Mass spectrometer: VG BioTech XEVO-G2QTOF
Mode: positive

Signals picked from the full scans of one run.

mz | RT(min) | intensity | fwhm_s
283.906 | 12.93 | 1.9e2 | 3
144.983 | 12.94 | 3.4e2 | 4
111.523 | 12.94 | 3.2e2 | 5
181.977 | 12.94 | 2.2e2 | 4
112.518 | 12.94 | 2.0e2 | 8
102.034 | 12.94 | 1.3e2 | 8
313.902 | 12.94 | 1.1e2 | 5
98.511 | 12.97 | 3.6e2 | 20
178.992 | 12.97 | 2.2e2 | 13
90.009 | 12.97 | 1.9e2 | 5
200.971 | 12.97 | 1.8e2 | 8
230.946 | 12.97 | 1.6e2 | 5
137.989 | 12.97 | 1.4e2 | 4
99.511 | 12.97 | 1.3e2 | 13
109.022 | 12.98 | 2.6e2 | 11
153.014 | 12.98 | 1.6e2 | 5
152.995 | 12.98 | 1.2e2 | 3
154.968 | 12.99 | 3.4e2 | 5
141.981 | 12.99 | 2.3e2 | 8
202.954 | 13.00 | 2.9e2 | 6
172.956 | 13.00 | 2.6e2 | 4
242.888 | 13.00 | 2.5e2 | 8
234.952 | 13.00 | 1.4e2 | 8
114.966 | 13.00 | 1.4e2 | 11
143.041 | 13.00 | 1.2e2 | 4
159.962 | 13.01 | 3.2e2 | 4
219.928 | 13.01 | 1.6e2 | 11
178.986 | 13.01 | 1.5e2 | 10
242.427 | 13.01 | 1.4e2 | 8
199.985 | 13.02 | 3.4e2 | 7
180.991 | 13.02 | 2.3e2 | 16
111.986 | 13.02 | 1.4e2 | 11
111.983 | 13.04 | 2.5e2 | 10
181.980 | 13.04 | 2.4e2 | 6
147.969 | 13.04 | 1.8e2 | 11
128.968 | 13.04 | 1.7e2 | 11
125.985 | 13.04 | 1.4e2 | 5
188.955 | 13.04 | 1.3e2 | 13
131.968 | 13.04 | 1.2e2 | 8
154.966 | 13.06 | 3.3e2 | 16
170.468 | 13.06 | 1.4e2 | 6
181.972 | 13.06 | 1.4e2 | 7
126.974 | 13.07 | 2.1e2 | 12
127.966 | 13.10 | 1.4e2 | 6
285.875 | 13.10 | 1.3e2 | 8
88.510 | 13.10 | 1.1e2 | 6
180.987 | 13.11 | 2.5e2 | 7
220.430 | 13.11 | 1.1e2 | 8
287.886 | 13.13 | 2.1e2 | 6
138.478 | 13.13 | 1.8e2 | 4
195.991 | 13.14 | 3.1e2 | 4
142.953 | 13.14 | 1.5e2 | 7
111.966 | 13.14 | 1.5e2 | 6
165.981 | 13.14 | 1.4e2 | 8
219.923 | 13.14 | 1.3e2 | 10
282.913 | 13.14 | 1.3e2 | 5
128.971 | 13.15 | 1.8e2 | 8
102.013 | 13.15 | 1.1e2 | 3
96.961 | 13.16 | 3.1e2 | 13
131.970 | 13.17 | 1.6e2 | 13
241.880 | 13.18 | 1.8e2 | 6
111.524 | 13.18 | 1.4e2 | 7
149.929 | 13.18 | 1.3e2 | 7
115.965 | 13.19 | 1.2e2 | 10
149.989 | 13.19 | 1.1e2 | 2
304.887 | 13.20 | 1.5e2 | 7
160.964 | 13.20 | 1.1e2 | 7
139.991 | 13.21 | 1.9e2 | 5
114.972 | 13.21 | 1.7e2 | 12
138.481 | 13.21 | 1.7e2 | 8
147.972 | 13.21 | 1.4e2 | 3
219.928 | 13.21 | 1.3e2 | 3
90.004 | 13.21 | 1.3e2 | 5
186.987 | 13.24 | 1.9e2 | 5
109.025 | 13.24 | 1.2e2 | 8
143.961 | 13.25 | 3.1e2 | 7
303.885 | 13.25 | 1.6e2 | 10
145.954 | 13.25 | 1.5e2 | 8
110.517 | 13.26 | 1.6e2 | 5
137.962 | 13.26 | 1.4e2 | 6
258.883 | 13.28 | 2.3e2 | 7
187.965 | 13.28 | 1.4e2 | 4
169.964 | 13.29 | 2.8e2 | 11
276.898 | 13.29 | 2.0e2 | 2
161.973 | 13.29 | 1.6e2 | 4
126.953 | 13.29 | 1.2e2 | 8
183.960 | 13.30 | 1.1e2 | 3
154.969 | 13.31 | 3.0e2 | 8
112.958 | 13.31 | 2.0e2 | 3
149.933 | 13.31 | 1.3e2 | 9
140.996 | 13.32 | 1.7e2 | 5
139.966 | 13.33 | 2.3e2 | 6
149.929 | 13.33 | 1.3e2 | 4
114.965 | 13.34 | 1.6e2 | 6
158.003 | 13.35 | 1.8e2 | 6
112.954 | 13.35 | 1.6e2 | 6
145.954 | 13.38 | 2.6e2 | 6
183.982 | 13.40 | 1.2e2 | 5
142.961 | 13.42 | 3.3e2 | 18
187.959 | 13.42 | 2.2e2 | 1
275.887 | 13.42 | 2.1e2 | 3
98.511 | 13.42 | 1.7e2 | 2
184.988 | 13.43 | 3.5e2 | 4
140.995 | 13.43 | 1.7e2 | 3
137.963 | 13.44 | 1.2e2 | 3
258.886 | 13.45 | 3.4e2 | 2
171.989 | 13.45 | 2.1e2 | 2
145.956 | 13.47 | 1.8e2 | 6
160.966 | 13.47 | 1.3e2 | 5
171.992 | 13.48 | 2.7e2 | 3
161.967 | 13.48 | 1.5e2 | 5
186.984 | 13.48 | 1.5e2 | 6
131.928 | 13.48 | 1.2e2 | 6
276.900 | 13.48 | 1.1e2 | 10
117.932 | 13.51 | 2.5e2 | 4
154.987 | 13.51 | 2.4e2 | 6
180.990 | 13.51 | 1.2e2 | 3
117.934 | 13.52 | 2.2e2 | 13
187.959 | 13.52 | 1.1e2 | 4
169.971 | 13.52 | 2.0e2 | 4
145.930 | 13.53 | 2.8e2 | 18
183.988 | 13.53 | 2.2e2 | 8
156.963 | 13.54 | 1.7e2 | 2
172.978 | 13.55 | 1.4e2 | 1
164.945 | 13.55 | 1.4e2 | 1
140.964 | 13.55 | 1.3e2 | 3
153.956 | 13.55 | 1.1e2 | 1
154.964 | 13.56 | 2.5e2 | 6
169.978 | 13.56 | 1.3e2 | 2
241.886 | 13.56 | 1.8e2 | 2
147.931 | 13.56 | 1.5e2 | 2
117.933 | 13.57 | 2.3e2 | 2
171.996 | 13.58 | 1.7e2 | 8
303.883 | 13.59 | 1.3e2 | 3
158.000 | 13.59 | 1.2e2 | 3
246.864 | 13.59 | 1.1e2 | 4
161.971 | 13.60 | 1.9e2 | 3
131.932 | 13.60 | 1.4e2 | 3
100.933 | 13.60 | 1.2e2 | 2
258.887 | 13.61 | 2.5e2 | 2
263.870 | 13.61 | 1.5e2 | 3
107.952 | 13.62 | 1.4e2 | 2
114.972 | 13.62 | 1.1e2 | 1
145.952 | 13.62 | 2.0e2 | 8
163.934 | 13.62 | 1.6e2 | 2
145.928 | 13.63 | 3.0e2 | 5
182.960 | 13.63 | 2.6e2 | 4
156.967 | 13.63 | 2.0e2 | 6
97.964 | 13.63 | 1.4e2 | 6
156.962 | 13.63 | 1.7e2 | 4
137.965 | 13.63 | 1.1e2 | 3
202.957 | 13.66 | 1.1e2 | 7
96.961 | 13.66 | 2.0e2 | 4
187.960 | 13.66 | 2.0e2 | 5
246.857 | 13.66 | 1.4e2 | 5
131.974 | 13.67 | 1.4e2 | 4
100.929 | 13.67 | 1.1e2 | 3
89.937 | 13.68 | 1.3e2 | 2
193.931 | 13.68 | 1.2e2 | 4
136.956 | 13.68 | 2.4e2 | 3
186.983 | 13.68 | 1.3e2 | 6
202.952 | 13.70 | 1.9e2 | 3
169.964 | 13.70 | 1.2e2 | 2
263.862 | 13.71 | 2.2e2 | 2
164.947 | 13.71 | 1.6e2 | 8
100.932 | 13.71 | 1.3e2 | 5
172.978 | 13.71 | 1.2e2 | 9
246.862 | 13.72 | 1.7e2 | 4
258.889 | 13.72 | 1.4e2 | 5
182.957 | 13.72 | 1.4e2 | 1
161.969 | 13.73 | 1.8e2 | 7
263.870 | 13.73 | 1.5e2 | 1
107.945 | 13.73 | 1.2e2 | 2
182.964 | 13.73 | 1.5e2 | 2
146.939 | 13.74 | 3.3e2 | 6
116.946 | 13.74 | 1.2e2 | 2
164.949 | 13.74 | 1.4e2 | 2
158.005 | 13.74 | 1.3e2 | 3
117.933 | 13.75 | 2.6e2 | 5
154.967 | 13.75 | 2.2e2 | 4
164.946 | 13.76 | 2.0e2 | 2
156.968 | 13.76 | 1.7e2 | 4
110.018 | 13.78 | 1.4e2 | 4
263.863 | 13.78 | 1.2e2 | 3
184.981 | 13.78 | 2.3e2 | 4
163.934 | 13.78 | 1.6e2 | 4
187.958 | 13.78 | 1.1e2 | 3
160.965 | 13.81 | 1.3e2 | 5
187.961 | 13.82 | 1.9e2 | 3
149.931 | 13.82 | 1.4e2 | 4
184.984 | 13.84 | 3.3e2 | 5
145.954 | 13.84 | 2.2e2 | 5
182.962 | 13.84 | 2.1e2 | 5
112.955 | 13.86 | 1.1e2 | 3
96.959 | 13.87 | 1.8e2 | 3
100.931 | 13.87 | 1.6e2 | 7
275.892 | 13.87 | 1.5e2 | 1
263.866 | 13.88 | 1.2e2 | 2
116.948 | 13.89 | 1.6e2 | 3
187.962 | 13.89 | 1.5e2 | 4
154.990 | 13.89 | 1.2e2 | 2
258.885 | 13.89 | 2.4e2 | 4
164.949 | 13.90 | 2.3e2 | 9
140.996 | 13.91 | 1.4e2 | 5
145.933 | 13.93 | 1.6e2 | 6
186.981 | 13.93 | 1.5e2 | 3
159.973 | 13.93 | 3.5e2 | 4
184.988 | 13.93 | 2.5e2 | 7
182.958 | 13.93 | 1.9e2 | 5
184.981 | 13.96 | 1.7e2 | 5
100.928 | 13.97 | 1.3e2 | 3
154.965 | 13.97 | 1.9e2 | 4
156.967 | 13.97 | 1.2e2 | 6
161.963 | 13.98 | 1.4e2 | 4
241.882 | 13.98 | 1.4e2 | 2
182.963 | 13.98 | 1.3e2 | 3
145.931 | 14.00 | 2.3e2 | 2
161.972 | 14.00 | 1.9e2 | 4
145.925 | 14.00 | 1.5e2 | 4
202.948 | 14.01 | 1.1e2 | 2
235.873 | 14.02 | 1.7e2 | 2
97.963 | 14.02 | 1.5e2 | 3
154.968 | 14.02 | 1.3e2 | 2
161.968 | 14.02 | 1.6e2 | 8
140.995 | 14.02 | 1.3e2 | 3
96.962 | 14.03 | 1.5e2 | 3
100.931 | 14.03 | 1.3e2 | 14
136.949 | 14.04 | 2.4e2 | 1
117.933 | 14.05 | 3.0e2 | 2
182.960 | 14.05 | 1.5e2 | 4
107.953 | 14.06 | 1.6e2 | 3
154.964 | 14.06 | 1.5e2 | 5
164.946 | 14.06 | 1.6e2 | 4
187.961 | 14.06 | 1.5e2 | 2
142.956 | 14.07 | 1.7e2 | 4
158.001 | 14.07 | 1.5e2 | 3
184.984 | 14.08 | 3.2e2 | 7
186.980 | 14.08 | 1.2e2 | 5
145.925 | 14.09 | 1.4e2 | 5
114.969 | 14.09 | 1.2e2 | 4
96.962 | 14.12 | 1.8e2 | 4
163.946 | 14.12 | 1.7e2 | 3
241.884 | 14.13 | 1.2e2 | 5
136.949 | 14.14 | 2.2e2 | 5
276.891 | 14.14 | 1.3e2 | 2
140.995 | 14.15 | 1.2e2 | 2
154.973 | 14.15 | 1.2e2 | 2
145.956 | 14.15 | 1.2e2 | 2
161.967 | 14.16 | 1.6e2 | 2
114.970 | 14.16 | 1.6e2 | 2
156.966 | 14.16 | 2.8e2 | 2
145.928 | 14.16 | 2.3e2 | 2
117.928 | 14.16 | 1.3e2 | 7
128.973 | 14.16 | 1.1e2 | 2
145.932 | 14.17 | 2.6e2 | 4
164.952 | 14.17 | 1.1e2 | 10
96.962 | 14.17 | 2.3e2 | 1
145.953 | 14.17 | 1.7e2 | 4
136.952 | 14.18 | 2.4e2 | 3
182.962 | 14.18 | 1.9e2 | 8
186.982 | 14.18 | 1.4e2 | 6
187.959 | 14.18 | 1.4e2 | 5
154.966 | 14.20 | 1.8e2 | 2
89.937 | 14.20 | 1.2e2 | 5
97.968 | 14.20 | 2.7e2 | 12
184.987 | 14.20 | 2.4e2 | 7
161.963 | 14.20 | 1.4e2 | 2
202.951 | 14.21 | 2.0e2 | 3
153.127 | 14.21 | 1.1e2 | 2
161.950 | 14.23 | 1.3e2 | 2
258.880 | 14.23 | 1.2e2 | 4
145.955 | 14.27 | 1.2e2 | 3
163.944 | 14.28 | 2.5e2 | 3
235.874 | 14.28 | 1.6e2 | 1
258.886 | 14.28 | 1.3e2 | 7
143.959 | 14.29 | 3.2e2 | 10
117.935 | 14.29 | 2.9e2 | 5
169.979 | 14.29 | 1.7e2 | 3
146.938 | 14.29 | 1.7e2 | 5
184.983 | 14.29 | 1.7e2 | 3
128.973 | 14.29 | 1.3e2 | 4
154.969 | 14.29 | 1.5e2 | 5
136.947 | 14.29 | 1.4e2 | 2
131.972 | 14.31 | 1.4e2 | 3
145.950 | 14.31 | 1.1e2 | 5
89.939 | 14.32 | 1.4e2 | 8
187.961 | 14.32 | 1.4e2 | 3
96.963 | 14.33 | 1.7e2 | 2
163.960 | 14.33 | 1.3e2 | 3
184.981 | 14.33 | 2.8e2 | 2
145.928 | 14.33 | 2.8e2 | 1
146.935 | 14.34 | 1.9e2 | 3
236.942 | 14.34 | 1.3e2 | 3
112.956 | 14.34 | 1.2e2 | 4
184.991 | 14.34 | 1.5e2 | 7
184.985 | 14.35 | 2.0e2 | 9
171.995 | 14.35 | 1.6e2 | 4
136.950 | 14.36 | 3.0e2 | 1
161.972 | 14.37 | 1.2e2 | 3
117.935 | 14.38 | 3.4e2 | 9
142.961 | 14.38 | 2.7e2 | 4
145.926 | 14.38 | 2.5e2 | 2
131.971 | 14.38 | 1.2e2 | 4
202.951 | 14.38 | 1.4e2 | 2
182.961 | 14.39 | 1.8e2 | 4
263.865 | 14.39 | 1.4e2 | 4
164.944 | 14.39 | 1.4e2 | 3
187.962 | 14.42 | 1.5e2 | 5
136.956 | 14.42 | 1.3e2 | 2
126.957 | 14.42 | 1.2e2 | 4
171.993 | 14.43 | 1.7e2 | 4
164.948 | 14.43 | 1.6e2 | 4
96.960 | 14.44 | 2.8e2 | 3
107.949 | 14.44 | 2.8e2 | 10
149.931 | 14.44 | 1.1e2 | 3
147.931 | 14.46 | 1.2e2 | 3
186.979 | 14.46 | 1.3e2 | 4
128.970 | 14.47 | 1.9e2 | 4
140.994 | 14.48 | 1.5e2 | 3
171.993 | 14.48 | 1.3e2 | 4
182.965 | 14.49 | 1.3e2 | 3
107.952 | 14.49 | 2.3e2 | 4
117.934 | 14.50 | 3.4e2 | 3
161.968 | 14.52 | 1.4e2 | 3
136.949 | 14.53 | 1.3e2 | 4
156.964 | 14.54 | 1.8e2 | 10
154.969 | 14.54 | 1.4e2 | 4
187.957 | 14.57 | 1.2e2 | 4
142.955 | 14.58 | 1.4e2 | 5
184.986 | 14.59 | 2.3e2 | 7
147.930 | 14.60 | 1.2e2 | 6
139.959 | 14.60 | 1.7e2 | 3
171.991 | 14.61 | 1.7e2 | 2
154.965 | 14.64 | 1.3e2 | 2
145.955 | 14.64 | 1.6e2 | 9
146.941 | 14.65 | 1.3e2 | 3
156.967 | 14.65 | 2.6e2 | 3
303.884 | 14.66 | 1.2e2 | 2
145.951 | 14.66 | 1.7e2 | 2
223.065 | 14.67 | 1.1e2 | 3
143.957 | 14.67 | 3.1e2 | 2
136.952 | 14.67 | 1.7e2 | 7
131.967 | 14.68 | 1.3e2 | 2
187.959 | 14.68 | 1.2e2 | 2
158.006 | 14.73 | 1.3e2 | 3
139.960 | 14.73 | 2.3e2 | 3
184.986 | 14.73 | 1.7e2 | 7
145.956 | 14.73 | 1.3e2 | 3
182.960 | 14.74 | 1.7e2 | 3
153.131 | 14.74 | 1.4e2 | 1
97.967 | 14.74 | 3.0e2 | 12
223.069 | 14.75 | 1.2e2 | 1
171.995 | 14.75 | 1.5e2 | 3
145.931 | 14.76 | 2.0e2 | 2
142.959 | 14.76 | 3.0e2 | 11
281.053 | 14.76 | 1.2e2 | 3
169.978 | 14.77 | 1.2e2 | 3
186.979 | 14.77 | 1.5e2 | 2
145.927 | 14.78 | 2.7e2 | 9
146.940 | 14.78 | 1.2e2 | 3
146.934 | 14.79 | 1.6e2 | 8
114.970 | 14.79 | 1.5e2 | 1
223.063 | 14.79 | 1.2e2 | 1
275.892 | 14.80 | 1.1e2 | 2
184.982 | 14.80 | 1.7e2 | 6
107.950 | 14.81 | 3.0e2 | 3
187.961 | 14.82 | 1.1e2 | 2
182.961 | 14.82 | 1.8e2 | 2
159.958 | 14.82 | 1.7e2 | 4
161.966 | 14.82 | 1.2e2 | 4
169.976 | 14.82 | 1.2e2 | 3
182.987 | 14.83 | 2.9e2 | 2
184.987 | 14.83 | 1.6e2 | 5
146.938 | 14.83 | 1.3e2 | 4
186.981 | 14.84 | 1.6e2 | 3
145.952 | 14.84 | 1.8e2 | 5
223.061 | 14.84 | 1.2e2 | 1
97.970 | 14.85 | 2.2e2 | 5
160.965 | 14.85 | 1.2e2 | 3
96.960 | 14.85 | 2.4e2 | 4
117.933 | 14.88 | 3.2e2 | 8
182.959 | 14.88 | 1.3e2 | 3
156.970 | 14.89 | 1.4e2 | 4
161.971 | 14.90 | 1.4e2 | 3
202.948 | 14.92 | 1.2e2 | 3
139.965 | 14.93 | 3.2e2 | 3
145.931 | 14.93 | 2.8e2 | 3
89.939 | 14.94 | 1.4e2 | 1
156.965 | 14.95 | 1.9e2 | 10
202.949 | 14.96 | 1.4e2 | 2
